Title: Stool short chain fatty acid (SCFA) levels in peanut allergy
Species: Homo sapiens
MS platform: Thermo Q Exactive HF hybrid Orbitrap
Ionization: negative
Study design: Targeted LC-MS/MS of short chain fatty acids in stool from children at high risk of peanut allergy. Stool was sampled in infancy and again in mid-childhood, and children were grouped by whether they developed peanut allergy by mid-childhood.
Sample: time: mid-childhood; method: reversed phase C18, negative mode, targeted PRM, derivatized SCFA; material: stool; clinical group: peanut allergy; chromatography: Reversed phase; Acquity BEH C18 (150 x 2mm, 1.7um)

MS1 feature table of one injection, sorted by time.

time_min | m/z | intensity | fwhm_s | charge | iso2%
5.75 | 170.984 | 1.9e4 | 5 | - | -
5.75 | 356.923 | 1.4e4 | 5 | - | -
5.75 | 178.058 | 9.3e3 | 3 | - | -
5.75 | 225.007 | 2.5e4 | 2 | - | -
5.75 | 318.921 | 2.4e4 | 7 | - | -
5.75 | 246.936 | 2.3e4 | 193 | - | -
5.75 | 333.051 | 2.2e4 | 3 | - | -
5.75 | 174.914 | 1.9e4 | 6 | - | -
5.75 | 328.950 | 1.8e4 | 7 | - | -
5.75 | 296.972 | 1.6e4 | 7 | - | -
5.75 | 297.000 | 1.3e4 | 3 | - | -
5.75 | 181.080 | 1.3e4 | 3 | - | -
5.75 | 360.857 | 1.2e4 | 8 | - | -
5.75 | 197.811 | 1.2e4 | 6 | - | -
5.75 | 184.889 | 1.2e4 | 4 | - | -
5.76 | 320.065 | 1.9e4 | 4 | - | -
5.76 | 322.886 | 1.5e4 | 23 | - | -
5.76 | 273.098 | 1.4e4 | 16 | - | -
5.76 | 154.995 | 1.4e4 | 5 | - | -
5.76 | 166.942 | 1.3e4 | 11 | - | -
5.76 | 400.909 | 1.3e4 | 3 | - | -
5.76 | 231.030 | 2.1e4 | 4 | - | -
5.76 | 206.056 | 1.8e4 | 2 | - | -
5.76 | 450.071 | 1.8e4 | 5 | - | -
5.76 | 162.892 | 1.6e4 | 24 | - | -
5.76 | 325.901 | 1.5e4 | 4 | - | -
5.76 | 201.076 | 1.2e4 | 109 | - | -
5.76 | 176.900 | 9.0e3 | 2 | - | -
5.77 | 425.098 | 2.3e4 | 4 | - | -
5.77 | 376.903 | 1.8e4 | 8 | - | -
5.77 | 207.918 | 1.5e4 | 6 | - | -
5.77 | 454.257 | 1.5e4 | 2 | - | -
5.77 | 169.049 | 1.4e4 | 6 | - | -
5.77 | 181.931 | 9.9e3 | 2 | - | -
5.77 | 217.071 | 9.5e3 | 6 | - | -
5.78 | 323.909 | 2.7e4 | 139 | - | -
5.78 | 160.914 | 2.5e4 | 31 | - | -
5.78 | 228.963 | 2.2e4 | 10 | - | -
5.78 | 282.936 | 1.7e4 | 30 | - | -
5.78 | 202.960 | 1.2e4 | 9 | - | -
5.78 | 185.042 | 1.2e4 | 24 | - | -
5.78 | 227.053 | 1.2e4 | 24 | - | -
5.78 | 155.873 | 1.1e4 | 8 | - | -
5.78 | 384.875 | 9.2e3 | 13 | - | -
5.78 | 292.945 | 2.1e4 | 5 | - | -
5.78 | 250.964 | 1.7e4 | 67 | - | -
5.78 | 235.990 | 1.0e4 | 3 | - | -
5.78 | 403.878 | 9.3e3 | 66 | - | -
5.78 | 225.915 | 8.8e3 | 63 | - | -
5.78 | 387.876 | 7.1e3 | 3 | - | -
5.79 | 204.901 | 1.8e4 | 20 | - | -
5.79 | 320.918 | 1.7e4 | 4 | - | -
5.79 | 249.934 | 1.6e4 | 3 | - | -
5.79 | 321.120 | 1.5e4 | 2 | - | -
5.79 | 351.901 | 1.3e4 | 17 | - | -
5.79 | 174.001 | 1.3e4 | 4 | - | -
5.79 | 188.932 | 1.2e4 | 65 | - | -
5.79 | 389.891 | 1.1e4 | 38 | - | -
5.79 | 213.037 | 9.8e3 | 6 | - | -
5.79 | 203.327 | 9.8e3 | 2 | - | -
5.79 | 267.886 | 9.5e3 | 61 | - | -
5.79 | 241.108 | 7.4e3 | 5 | - | -
5.79 | 171.940 | 1.4e4 | 34 | - | -
5.79 | 327.973 | 1.2e4 | 18 | - | -
5.79 | 212.886 | 9.9e3 | 22 | - | -
5.79 | 261.035 | 8.8e3 | 7 | - | -
5.79 | 312.935 | 7.6e3 | 3 | - | -
5.80 | 220.061 | 1.5e4 | 2 | - | -
5.80 | 307.890 | 1.3e4 | 18 | - | -
5.80 | 292.986 | 1.1e4 | 65 | - | -
5.80 | 159.964 | 1.0e4 | 14 | - | -
5.80 | 243.956 | 1.0e4 | 38 | - | -
5.80 | 237.897 | 9.4e3 | 64 | - | -
5.80 | 183.913 | 9.3e3 | 3 | - | -
5.80 | 159.893 | 9.1e3 | 52 | - | -
5.80 | 369.860 | 8.6e3 | 13 | - | -
5.80 | 297.961 | 9.6e3 | 4 | - | -
5.80 | 307.856 | 9.0e3 | 32 | - | -
5.80 | 159.101 | 8.8e3 | 15 | - | -
5.80 | 352.912 | 6.6e3 | 12 | - | -
5.81 | 290.873 | 2.0e4 | 70 | - | -
5.81 | 332.922 | 1.9e4 | 63 | - | -
5.81 | 180.929 | 1.3e4 | 11 | - | -
5.81 | 399.919 | 1.1e4 | 21 | - | -
5.81 | 352.873 | 8.9e3 | 8 | - | -
5.81 | 426.848 | 6.7e3 | 4 | - | -
5.81 | 170.870 | 1.4e4 | 39 | - | -
5.81 | 187.013 | 9.2e3 | 43 | - | -
5.81 | 209.918 | 8.1e3 | 1 | - | -
5.81 | 268.920 | 7.7e3 | 4 | - | -
5.81 | 332.916 | 6.5e3 | 4 | - | -
5.81 | 433.836 | 6.5e3 | 18 | - | -
5.82 | 194.946 | 1.6e4 | 22 | - | -
5.82 | 189.076 | 1.2e4 | 34 | - | -
5.82 | 411.854 | 8.9e3 | 37 | - | -
5.82 | 390.891 | 8.6e3 | 3 | - | -
5.82 | 266.994 | 8.1e3 | 64 | - | -
5.82 | 282.073 | 8.0e3 | 3 | - | -
5.82 | 306.868 | 7.9e3 | 2 | - | -
5.82 | 284.916 | 7.1e3 | 10 | - | -
5.82 | 249.918 | 8.9e3 | 55 | - | -
5.82 | 186.113 | 8.2e3 | 4 | - | -
5.82 | 383.851 | 8.0e3 | 21 | - | -
5.82 | 464.869 | 7.8e3 | 14 | - | -
5.82 | 251.901 | 7.6e3 | 3 | - | -
5.82 | 216.888 | 7.0e3 | 3 | - | -
5.83 | 162.018 | 1.5e4 | 15 | - | -
5.83 | 244.960 | 1.2e4 | 49 | - | -
5.83 | 204.892 | 9.3e3 | 40 | - | -
5.83 | 235.861 | 9.0e3 | 16 | - | -
5.83 | 159.981 | 8.0e3 | 3 | - | -
5.83 | 166.013 | 7.7e3 | 3 | - | -
5.83 | 326.879 | 7.7e3 | 23 | - | -
5.83 | 250.915 | 7.2e3 | 3 | - | -
5.83 | 447.909 | 6.4e3 | 2 | - | -
5.83 | 384.862 | 8.8e3 | 24 | - | -
5.83 | 452.871 | 8.7e3 | 5 | - | -
5.83 | 301.075 | 8.4e3 | 9 | - | -
5.83 | 366.874 | 8.3e3 | 13 | - | -
5.84 | 174.084 | 6.8e3 | 3 | - | -
5.84 | 250.046 | 1.1e4 | 3 | - | -
5.84 | 317.921 | 7.5e3 | 5 | - | -
5.84 | 470.886 | 6.8e3 | 4 | - | -
5.84 | 284.955 | 6.4e3 | 3 | - | -
5.85 | 387.876 | 7.9e3 | 1 | - | -
5.85 | 156.065 | 7.8e3 | 19 | - | -
5.85 | 151.039 | 7.7e3 | 3 | - | -
5.85 | 291.865 | 7.2e3 | 3 | - | -
5.85 | 261.851 | 6.9e3 | 3 | - | -
5.85 | 188.887 | 6.3e3 | 2 | - | -
5.86 | 259.013 | 8.5e3 | 9 | - | -
5.86 | 239.092 | 6.5e3 | 5 | - | -
5.86 | 235.991 | 6.3e3 | 5 | - | -
5.86 | 271.082 | 7.4e3 | 2 | - | -
5.86 | 158.892 | 6.1e3 | 9 | - | -
5.87 | 220.923 | 8.4e3 | 15 | - | -
5.87 | 333.915 | 7.0e3 | 3 | - | -
5.87 | 168.947 | 6.8e3 | 3 | - | -
5.87 | 203.843 | 6.3e3 | 4 | - | -
5.87 | 345.864 | 6.3e3 | 3 | - | -
5.87 | 351.094 | 7.4e3 | 1 | - | -
5.87 | 424.911 | 6.6e3 | 4 | - | -
5.88 | 252.098 | 7.3e3 | 3 | - | -
5.88 | 444.891 | 6.3e3 | 4 | - | -
5.89 | 151.039 | 8.4e3 | 10 | - | -
5.89 | 294.073 | 8.1e3 | 5 | - | -
5.89 | 198.922 | 7.5e3 | 12 | - | -
5.89 | 244.888 | 1.6e4 | 76 | - | -
5.89 | 222.919 | 8.3e3 | 4 | - | -
5.89 | 462.879 | 7.3e3 | 3 | - | -
5.90 | 226.110 | 7.5e3 | 11 | - | -
5.90 | 274.960 | 7.0e3 | 5 | - | -
5.90 | 186.911 | 6.9e3 | 3 | - | -
5.90 | 228.041 | 6.6e3 | 10 | - | -
5.90 | 299.850 | 6.4e3 | 4 | - | -
5.90 | 183.914 | 9.2e3 | 6 | - | -
5.90 | 166.013 | 7.0e3 | 4 | - | -
5.90 | 187.888 | 6.1e3 | 2 | - | -
5.90 | 314.873 | 6.0e3 | 7 | - | -
5.91 | 384.893 | 9.0e3 | 16 | - | -
5.91 | 197.922 | 7.5e3 | 12 | - | -
5.91 | 291.865 | 7.2e3 | 2 | - | -
5.91 | 174.914 | 1.9e4 | 16 | - | -
5.91 | 170.832 | 1.4e4 | 36 | - | -
5.91 | 320.903 | 1.1e4 | 66 | - | -
5.91 | 251.901 | 8.4e3 | 2 | - | -
5.91 | 204.966 | 7.8e3 | 12 | - | -
5.91 | 168.947 | 7.6e3 | 4 | - | -
5.91 | 172.829 | 7.6e3 | 5 | - | -
5.91 | 152.924 | 6.7e3 | 9 | - | -
5.91 | 191.931 | 6.4e3 | 6 | - | -
5.91 | 257.819 | 1.9e4 | 61 | - | -
5.91 | 219.845 | 7.4e3 | 8 | - | -
5.91 | 218.873 | 6.8e3 | 7 | - | -
5.92 | 209.012 | 6.9e3 | 7 | - | -
5.92 | 255.822 | 2.1e4 | 28 | - | -
5.92 | 430.928 | 6.6e3 | 2 | - | -
5.92 | 426.848 | 6.4e3 | 3 | - | -
5.92 | 355.855 | 6.1e3 | 4 | - | -
5.93 | 168.835 | 9.0e3 | 59 | - | -
5.93 | 163.940 | 8.8e3 | 20 | - | -
5.93 | 295.881 | 7.8e3 | 11 | - | -
5.93 | 245.892 | 7.1e3 | 2 | - | -
5.93 | 272.880 | 6.9e3 | 3 | - | -
5.93 | 161.044 | 6.2e3 | 3 | - | -
5.93 | 197.807 | 9.8e3 | 12 | - | -
5.93 | 312.875 | 7.9e3 | 9 | - | -
5.93 | 368.919 | 7.7e3 | 10 | - | -
5.93 | 152.882 | 7.3e3 | 3 | - | -
5.93 | 186.113 | 6.7e3 | 3 | - | -
5.93 | 195.810 | 6.5e3 | 3 | - | -
5.93 | 460.856 | 6.3e3 | 2 | - | -
5.93 | 373.169 | 6.2e3 | 5 | - | -
5.94 | 416.241 | 1.4e4 | 3 | - | -
5.94 | 181.931 | 7.8e3 | 14 | - | -
5.94 | 250.915 | 7.2e3 | 3 | - | -
5.94 | 333.877 | 6.9e3 | 3 | - | -
5.94 | 432.865 | 6.8e3 | 3 | - | -
5.94 | 356.940 | 6.6e3 | 5 | - | -
5.94 | 162.907 | 6.5e3 | 5 | - | -
5.94 | 261.035 | 6.2e3 | 3 | - | -
5.94 | 398.886 | 6.1e3 | 11 | - | -
5.94 | 259.909 | 6.1e3 | 4 | - | -
5.94 | 162.838 | 1.8e4 | 59 | - | -
5.94 | 224.882 | 1.7e4 | 67 | - | -
5.94 | 169.833 | 1.1e4 | 60 | - | -
5.94 | 240.924 | 8.8e3 | 15 | - | -
5.94 | 319.889 | 7.8e3 | 14 | - | -
5.95 | 354.069 | 1.9e4 | 3 | - | -
5.95 | 187.873 | 1.8e4 | 51 | - | -
5.95 | 337.079 | 1.6e4 | 3 | - | -
5.95 | 392.869 | 1.2e4 | 54 | - | -
5.95 | 187.060 | 1.0e4 | 67 | - | -
5.95 | 469.912 | 9.6e3 | 64 | - | -
5.95 | 250.046 | 8.3e3 | 2 | - | -
5.95 | 231.087 | 7.1e3 | 7 | - | -
5.95 | 307.922 | 7.0e3 | 3 | - | -
5.95 | 200.997 | 2.2e4 | 3 | - | -
5.95 | 291.073 | 2.1e4 | 3 | - | -
5.95 | 313.880 | 7.0e3 | 17 | - | -
5.95 | 317.922 | 6.4e3 | 4 | - | -
5.96 | 306.877 | 7.3e3 | 7 | - | -
5.97 | 189.870 | 1.0e4 | 63 | - | -
5.97 | 226.900 | 6.2e3 | 4 | - | -
5.97 | 174.997 | 1.4e4 | 4 | - | -
5.97 | 333.915 | 7.5e3 | 10 | - | -
5.97 | 268.920 | 7.3e3 | 13 | - | -
5.97 | 154.013 | 6.2e3 | 2 | - | -
5.98 | 187.888 | 7.3e3 | 3 | - | -
5.98 | 293.125 | 1.0e4 | 3 | - | -
5.98 | 321.942 | 7.5e3 | 13 | - | -
5.98 | 419.888 | 6.9e3 | 3 | - | -
5.98 | 163.039 | 6.8e3 | 5 | - | -
5.98 | 488.828 | 6.7e3 | 4 | - | -
5.98 | 426.848 | 6.6e3 | 3 | - | -
5.98 | 245.893 | 6.3e3 | 3 | - | -
5.98 | 186.911 | 6.3e3 | 2 | - | -
5.99 | 180.929 | 1.1e4 | 7 | - | -
5.99 | 219.862 | 1.0e4 | 61 | - | -
5.99 | 196.894 | 8.1e3 | 3 | - | -
5.99 | 164.835 | 6.7e3 | 3 | - | -
5.99 | 420.841 | 1.4e4 | 59 | - | -
5.99 | 267.923 | 7.6e3 | 24 | - | -
5.99 | 216.888 | 6.2e3 | 8 | - | -
6.00 | 201.112 | 9.0e3 | 9 | - | -
6.00 | 168.948 | 7.5e3 | 8 | - | -
6.00 | 213.037 | 6.4e3 | 2 | - | -
6.00 | 287.113 | 6.9e3 | 7 | - | -
6.00 | 366.930 | 6.2e3 | 3 | - | -
6.00 | 256.920 | 6.1e3 | 3 | - | -
6.01 | 363.869 | 1.2e4 | 49 | - | -
6.01 | 259.816 | 7.9e3 | 9 | - | -
6.01 | 385.938 | 7.7e3 | 14 | - | -
6.01 | 241.108 | 7.5e3 | 9 | - | -
6.01 | 274.960 | 6.4e3 | 5 | - | -
6.01 | 265.910 | 6.1e3 | 3 | - | -
6.01 | 164.045 | 7.7e3 | 36 | - | -
6.01 | 192.970 | 7.2e3 | 13 | - | -
6.01 | 373.905 | 7.2e3 | 12 | - | -
6.01 | 336.168 | 9.9e3 | 3 | - | -
6.01 | 157.086 | 6.9e3 | 2 | - | -
6.02 | 345.864 | 7.0e3 | 7 | - | -
6.02 | 284.088 | 1.0e4 | 3 | - | -
6.02 | 329.106 | 8.0e3 | 9 | - | -
6.02 | 215.067 | 6.9e3 | 9 | - | -
6.02 | 157.862 | 6.5e3 | 2 | - | -
6.02 | 432.865 | 6.3e3 | 1 | - | -
6.03 | 208.934 | 2.1e4 | 70 | - | -
6.03 | 172.867 | 7.7e3 | 19 | - | -
6.03 | 222.919 | 7.1e3 | 3 | - | -
6.03 | 308.912 | 7.0e3 | 15 | - | -
6.03 | 154.013 | 6.5e3 | 2 | - | -
6.03 | 447.211 | 2.1e4 | 3 | - | -
6.03 | 384.215 | 1.4e4 | 2 | - | -
6.04 | 284.916 | 6.4e3 | 4 | - | -
6.04 | 289.890 | 6.2e3 | 2 | - | -
6.04 | 242.875 | 8.0e3 | 10 | - | -
6.04 | 188.887 | 6.8e3 | 7 | - | -
6.04 | 488.828 | 6.4e3 | 1 | - | -
6.04 | 207.975 | 6.2e3 | 4 | - | -
6.04 | 173.936 | 6.1e3 | 3 | - | -
6.05 | 176.900 | 7.9e3 | 12 | - | -
6.05 | 187.910 | 6.9e3 | 6 | - | -
6.05 | 345.864 | 6.5e3 | 6 | - | -
6.06 | 174.996 | 1.9e4 | 14 | - | -
6.06 | 240.994 | 1.8e4 | 3 | - | -
6.06 | 322.152 | 1.5e4 | 3 | - | -
6.06 | 167.836 | 1.2e4 | 22 | - | -
6.06 | 196.921 | 6.5e3 | 4 | - | -
6.06 | 301.905 | 6.4e3 | 3 | - | -
6.06 | 373.132 | 6.2e3 | 2 | - | -
6.06 | 257.984 | 9.9e3 | 3 | - | -
6.06 | 174.933 | 6.3e3 | 5 | - | -
6.06 | 200.997 | 6.2e3 | 2 | - | -
6.06 | 173.045 | 6.1e3 | 10 | - | -
6.07 | 261.134 | 1.4e4 | 12 | - | -
6.07 | 183.913 | 7.7e3 | 5 | - | -
6.07 | 236.936 | 7.0e3 | 7 | - | -
6.07 | 366.930 | 6.6e3 | 4 | - | -
6.07 | 285.098 | 7.5e3 | 9 | - | -
6.08 | 181.016 | 1.1e4 | 16 | - | -
6.08 | 235.990 | 8.9e3 | 51 | - | -
6.08 | 314.081 | 6.8e3 | 1 | - | -
6.08 | 222.919 | 6.6e3 | 8 | - | -
6.08 | 166.013 | 6.5e3 | 6 | - | -
6.08 | 226.900 | 6.4e3 | 7 | - | -
6.08 | 243.010 | 6.2e3 | 6 | - | -
6.09 | 307.104 | 8.0e3 | 2 | - | -
6.09 | 334.065 | 6.8e3 | 2 | - | -
6.09 | 214.144 | 6.1e3 | 2 | - | -
6.09 | 261.851 | 9.1e3 | 55 | - | -
6.09 | 153.996 | 1.8e4 | 4 | - | -
6.09 | 324.942 | 6.9e3 | 2 | - | -
6.09 | 272.880 | 6.3e3 | 5 | - | -
6.10 | 301.941 | 7.0e3 | 2 | - | -
6.10 | 198.922 | 6.8e3 | 8 | - | -
6.10 | 424.911 | 6.5e3 | 10 | - | -
6.10 | 168.947 | 6.4e3 | 1 | - | -
6.10 | 287.113 | 6.4e3 | 3 | - | -
6.10 | 293.884 | 2.1e4 | 66 | - | -
6.10 | 373.169 | 7.9e3 | 8 | - | -
6.10 | 268.920 | 7.4e3 | 20 | - | -
6.10 | 284.916 | 6.6e3 | 5 | - | -
6.10 | 368.919 | 6.3e3 | 4 | - | -
6.10 | 197.081 | 6.2e3 | 4 | - | -
6.11 | 211.097 | 2.4e4 | 90 | - | -
6.11 | 209.918 | 7.9e3 | 49 | - | -
6.11 | 186.113 | 7.1e3 | 9 | - | -
6.11 | 353.146 | 2.5e4 | 3 | - | -
6.11 | 430.928 | 9.4e3 | 18 | - | -
6.11 | 229.071 | 7.2e3 | 4 | - | -
6.11 | 426.848 | 6.9e3 | 7 | - | -
6.12 | 180.929 | 1.2e4 | 8 | - | -
6.12 | 239.092 | 9.0e3 | 33 | - | -
6.12 | 220.923 | 8.2e3 | 25 | - | -
6.12 | 231.087 | 7.9e3 | 13 | - | -
6.12 | 373.132 | 6.9e3 | 8 | - | -
6.12 | 151.039 | 6.6e3 | 4 | - | -
6.12 | 387.876 | 6.5e3 | 14 | - | -
6.12 | 312.935 | 8.9e3 | 37 | - | -
6.12 | 296.088 | 7.6e3 | 2 | - | -
6.12 | 315.094 | 7.0e3 | 2 | - | -
6.12 | 432.865 | 6.9e3 | 4 | - | -
6.12 | 259.816 | 6.8e3 | 5 | - | -
6.12 | 356.940 | 6.5e3 | 4 | - | -
6.12 | 200.997 | 6.4e3 | 7 | - | -
6.13 | 245.102 | 1.6e4 | 46 | - | -
6.13 | 259.013 | 7.2e3 | 38 | - | -
6.13 | 274.960 | 7.2e3 | 12 | - | -
6.13 | 369.860 | 7.2e3 | 8 | - | -
6.14 | 239.934 | 8.7e3 | 63 | - | -
6.14 | 462.879 | 7.6e3 | 17 | - | -
6.14 | 398.886 | 6.9e3 | 4 | - | -
6.14 | 287.905 | 8.1e3 | 23 | - | -
6.14 | 385.939 | 6.0e3 | 6 | - | -
6.15 | 168.948 | 8.3e3 | 4 | - | -
6.15 | 164.895 | 6.8e3 | 4 | - | -
6.15 | 390.874 | 6.7e3 | 17 | - | -
6.16 | 159.981 | 8.2e3 | 55 | - | -
6.16 | 366.930 | 7.8e3 | 11 | - | -
6.16 | 406.091 | 2.3e4 | 3 | - | -
6.16 | 389.101 | 1.4e4 | 2 | - | -
6.16 | 423.007 | 1.0e4 | 2 | - | -
6.16 | 242.874 | 7.6e3 | 5 | - | -
6.16 | 159.101 | 7.3e3 | 6 | - | -
6.16 | 387.876 | 7.3e3 | 9 | - | -
6.16 | 355.855 | 7.2e3 | 8 | - | -
6.16 | 384.109 | 1.6e4 | 2 | - | -
6.17 | 172.069 | 1.1e4 | 60 | - | -
6.17 | 241.102 | 1.1e4 | 3 | - | -
6.17 | 241.108 | 7.9e3 | 27 | - | -
6.17 | 297.080 | 7.2e3 | 24 | - | -
6.17 | 207.975 | 6.9e3 | 6 | - | -
6.17 | 433.836 | 6.5e3 | 6 | - | -
6.17 | 229.024 | 6.5e3 | 2 | - | -
6.17 | 151.039 | 6.4e3 | 1 | - | -
6.17 | 197.922 | 7.9e3 | 10 | - | -
6.18 | 307.922 | 6.9e3 | 3 | - | -
6.18 | 324.942 | 8.0e3 | 2 | - | -
6.18 | 156.065 | 7.0e3 | 4 | - | -
6.19 | 200.128 | 1.3e4 | 9 | - | -
6.19 | 240.924 | 8.9e3 | 25 | - | -
6.19 | 398.886 | 7.5e3 | 2 | - | -
6.19 | 152.924 | 7.4e3 | 13 | - | -
6.19 | 226.110 | 6.9e3 | 12 | - | -
6.19 | 464.868 | 6.3e3 | 2 | - | -
6.19 | 192.970 | 6.1e3 | 5 | - | -
6.19 | 158.892 | 6.0e3 | 2 | - | -
6.20 | 238.083 | 1.6e4 | 3 | - | -
6.20 | 470.886 | 7.5e3 | 19 | - | -
6.20 | 452.871 | 7.7e3 | 9 | - | -
6.20 | 313.880 | 7.0e3 | 5 | - | -
6.20 | 245.893 | 6.8e3 | 4 | - | -
6.20 | 183.914 | 8.4e3 | 14 | - | -
6.20 | 236.936 | 7.0e3 | 7 | - | -
6.20 | 269.049 | 6.8e3 | 7 | - | -
6.20 | 195.810 | 6.6e3 | 4 | - | -
6.21 | 268.094 | 9.7e3 | 3 | - | -
6.21 | 168.947 | 7.0e3 | 6 | - | -
6.21 | 279.073 | 6.0e3 | 2 | - | -
